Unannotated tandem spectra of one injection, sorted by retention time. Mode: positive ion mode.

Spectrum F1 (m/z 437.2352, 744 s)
108.080 | 4; 136.115 | 4; 150.135 | 4; 184.882 | 4; 185.013 | 7; 226.955 | 4; 265.961 | 4; 301.167 | 4; 313.172 | 4; 320.866 | 4; 321.982 | 5; 337.339 | 4; 353.158 | 4; 362.927 | 4; 365.118 | 4; 369.061 | 4; 371.165 | 7; 402.259 | 5; 423.755 | 6; 434.283 | 3; 435.198 | 6; 435.238 | 5; 435.287 | 5; 435.329 | 4; 437.236 | 100

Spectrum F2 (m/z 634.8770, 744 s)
130.161 | 8; 138.108 | 9; 156.989 | 12; 158.963 | 39; 213.077 | 8; 226.255 | 9; 226.952 | 100; 227.071 | 10; 247.211 | 11; 248.204 | 8; 264.175 | 9; 294.937 | 15; 362.926 | 73; 363.929 | 12; 374.922 | 10; 430.913 | 43; 431.910 | 18; 433.860 | 9; 465.316 | 8; 476.184 | 9; 498.895 | 14; 529.319 | 8; 566.900 | 11; 569.309 | 16; 569.355 | 17; 570.304 | 8; 617.458 | 9; 632.269 | 9

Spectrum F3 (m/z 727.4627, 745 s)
113.059 | 9; 147.123 | 11; 226.952 | 12; 236.154 | 9; 257.828 | 10; 265.974 | 11; 293.217 | 9; 325.872 | 9; 389.242 | 10; 456.837 | 9; 494.573 | 9; 498.898 | 9; 504.345 | 11; 524.828 | 12; 539.348 | 9; 567.305 | 10; 568.021 | 12; 592.828 | 10; 612.897 | 9; 657.374 | 13; 685.436 | 54; 686.444 | 29; 716.291 | 10; 718.872 | 9; 719.090 | 9; 723.498 | 11; 725.357 | 10; 727.455 | 100

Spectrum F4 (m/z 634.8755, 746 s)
158.999 | 47; 199.137 | 9; 209.086 | 12; 213.153 | 10; 219.107 | 11; 227.001 | 100; 229.128 | 12; 229.788 | 12; 235.261 | 11; 291.253 | 9; 323.314 | 12; 363.004 | 83; 364.009 | 13; 389.255 | 10; 397.276 | 10; 431.012 | 47; 432.009 | 18; 433.008 | 11; 455.287 | 10; 499.003 | 13; 512.394 | 9; 564.577 | 12; 567.007 | 12; 569.438 | 15; 570.443 | 13; 592.443 | 10; 617.978 | 10; 632.755 | 9

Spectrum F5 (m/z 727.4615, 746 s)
90.993 | 15; 117.121 | 17; 159.000 | 16; 201.176 | 17; 205.193 | 18; 227.000 | 24; 228.003 | 15; 269.027 | 19; 284.344 | 16; 292.310 | 16; 315.223 | 16; 345.236 | 16; 363.011 | 16; 436.109 | 17; 514.446 | 19; 519.937 | 17; 547.716 | 17; 577.519 | 19; 590.613 | 18; 591.508 | 16; 617.152 | 16; 679.579 | 16; 685.578 | 100; 685.785 | 22; 686.586 | 51; 692.597 | 16; 712.903 | 19; 724.718 | 18

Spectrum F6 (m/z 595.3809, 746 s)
91.000 | 27; 101.080 | 33; 122.124 | 32; 158.998 | 31; 175.133 | 33; 205.233 | 26; 227.002 | 68; 271.208 | 47; 285.876 | 31; 291.300 | 27; 311.320 | 25; 315.244 | 25; 341.405 | 30; 363.002 | 72; 387.251 | 28; 469.233 | 29; 506.719 | 27; 520.700 | 32; 525.404 | 100; 526.401 | 68; 526.455 | 35; 547.411 | 30; 558.671 | 28; 561.479 | 28; 563.485 | 26; 578.792 | 29; 593.613 | 52; 593.653 | 41

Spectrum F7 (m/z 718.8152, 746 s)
117.113 | 32; 122.144 | 29; 159.150 | 31; 163.030 | 31; 207.188 | 29; 226.999 | 100; 273.201 | 30; 291.300 | 36; 320.276 | 39; 335.364 | 30; 395.323 | 33; 401.179 | 31; 410.355 | 33; 410.847 | 35; 431.023 | 33; 482.922 | 37; 566.996 | 31; 599.508 | 31; 607.027 | 40; 614.041 | 35; 620.540 | 31; 649.661 | 40; 681.569 | 31; 715.591 | 80; 715.729 | 35; 716.582 | 70; 716.833 | 35; 716.964 | 36

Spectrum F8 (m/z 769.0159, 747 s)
108.107 | 9; 130.956 | 9; 159.000 | 25; 227.001 | 100; 228.013 | 14; 243.999 | 9; 263.240 | 10; 267.013 | 9; 274.213 | 9; 275.226 | 9; 295.005 | 13; 304.732 | 9; 363.009 | 35; 379.337 | 9; 431.006 | 12; 470.023 | 10; 499.014 | 22; 536.000 | 8; 567.011 | 20; 635.015 | 54; 635.995 | 12; 691.087 | 9; 703.024 | 21; 704.017 | 15; 765.609 | 10; 765.670 | 15; 765.880 | 10; 766.958 | 12

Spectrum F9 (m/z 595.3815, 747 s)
139.106 | 38; 183.136 | 58; 184.145 | 35; 226.997 | 61; 230.160 | 35; 252.927 | 38; 295.009 | 49; 298.372 | 42; 309.024 | 34; 311.299 | 48; 325.344 | 38; 349.270 | 40; 363.006 | 100; 372.249 | 32; 431.007 | 97; 466.668 | 35; 495.682 | 35; 525.093 | 44; 525.398 | 99; 526.393 | 54; 527.422 | 34; 535.714 | 37; 549.596 | 43; 558.668 | 73; 559.694 | 40; 578.746 | 33; 592.496 | 35; 593.787 | 52

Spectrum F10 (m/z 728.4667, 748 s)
130.015 | 25; 184.932 | 25; 226.999 | 52; 244.002 | 27; 266.022 | 49; 271.927 | 25; 321.267 | 38; 389.344 | 25; 404.026 | 29; 415.339 | 26; 428.376 | 26; 442.405 | 26; 490.418 | 25; 526.974 | 32; 540.456 | 26; 591.640 | 25; 592.946 | 25; 611.529 | 29; 615.893 | 32; 641.550 | 25; 659.537 | 26; 661.742 | 25; 662.757 | 26; 685.582 | 95; 686.590 | 100; 720.017 | 26; 726.597 | 35; 728.466 | 25

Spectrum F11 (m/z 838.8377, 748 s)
158.964 | 34; 200.067 | 9; 226.952 | 100; 265.961 | 13; 284.894 | 11; 294.938 | 15; 362.929 | 43; 363.908 | 9; 430.915 | 28; 476.958 | 9; 498.901 | 14; 566.888 | 38; 568.875 | 9; 592.407 | 9; 628.896 | 9; 633.747 | 8; 634.882 | 13; 695.863 | 11; 702.858 | 35; 703.871 | 14; 706.937 | 9; 712.393 | 9; 768.776 | 10; 770.867 | 11; 771.484 | 14; 772.887 | 9; 805.533 | 10; 835.288 | 8

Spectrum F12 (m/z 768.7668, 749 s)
108.076 | 7; 158.963 | 11; 177.113 | 7; 216.113 | 8; 226.952 | 100; 362.928 | 23; 417.246 | 8; 430.915 | 23; 439.033 | 7; 498.901 | 30; 510.681 | 9; 534.299 | 8; 566.889 | 22; 568.384 | 7; 634.877 | 38; 635.864 | 8; 635.913 | 8; 691.209 | 7; 702.868 | 10; 732.393 | 7; 751.224 | 8; 757.105 | 7; 757.302 | 7; 759.473 | 9; 765.540 | 9; 766.019 | 7; 766.598 | 8; 766.989 | 7

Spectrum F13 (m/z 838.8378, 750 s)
121.021 | 7; 159.003 | 20; 163.149 | 8; 173.152 | 7; 227.003 | 100; 257.228 | 7; 266.019 | 9; 295.011 | 8; 359.671 | 8; 359.985 | 7; 363.008 | 23; 388.336 | 8; 417.356 | 7; 431.009 | 25; 482.930 | 7; 491.429 | 8; 531.455 | 8; 567.010 | 40; 587.193 | 7; 635.010 | 24; 649.575 | 7; 650.067 | 8; 685.580 | 8; 703.019 | 26; 723.669 | 10; 765.855 | 8; 805.485 | 14; 826.948 | 7

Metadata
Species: Cyanobacteria
Instrument: maXis
Preparation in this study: Cyanobacterial extracts fractionated in 96-well plates, analyzed by LC-ESI-qToF MS/MS on a maXis instrument.
Sample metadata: method: LC-ESI-qToF MS/MS, maXis
Data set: Cyanobacteria
